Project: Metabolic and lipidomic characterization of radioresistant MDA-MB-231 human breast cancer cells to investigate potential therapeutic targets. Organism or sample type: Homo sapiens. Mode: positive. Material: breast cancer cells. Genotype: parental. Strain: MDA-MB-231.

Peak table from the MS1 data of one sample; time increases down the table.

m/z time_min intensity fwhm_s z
759.6 1.15 3.5e4 6 -
579.1 1.15 3.0e4 4 -
783.2 1.15 2.3e4 2 -
809.8 1.15 2.2e4 3 -
1064.1 1.15 2.1e4 2 -
796.0 1.15 2.3e4 4 -
613.0 1.15 2.0e4 11 -
1042.0 1.15 1.9e4 3 -
640.9 1.15 1.9e4 9 -
1088.4 1.15 1.8e4 4 -
623.0 1.15 1.7e4 5 -
823.3 1.15 2.7e4 10 -
894.7 1.15 2.6e4 3 -
563.9 1.15 2.3e4 3 -
721.3 1.15 2.4e4 7 -
905.3 1.15 1.9e4 1 1
504.6 1.15 1.7e4 4 -
670.9 1.15 1.6e4 8 -
777.2 1.15 1.6e4 4 -
585.4 1.15 2.6e4 4 -
704.7 1.15 2.1e4 4 -
812.5 1.15 2.0e4 12 -
805.6 1.15 2.0e4 4 -
1169.6 1.15 2.0e4 5 -
1057.4 1.15 1.8e4 1 -
1056.8 1.15 1.7e4 2 -
580.2 1.15 1.7e4 1 -
831.5 1.15 1.7e4 3 -
1008.5 1.15 1.7e4 3 -
686.9 1.15 1.6e4 6 -
816.9 1.16 3.2e4 11 -
718.6 1.16 3.1e4 3 1
794.4 1.16 2.5e4 4 -
810.2 1.16 2.4e4 2 -
611.3 1.16 2.3e4 3 -
1036.5 1.16 2.3e4 1 1
766.3 1.16 1.6e4 2 -
782.0 1.16 1.6e4 3 -
748.5 1.16 3.0e4 3 -
758.0 1.16 2.2e4 2 -
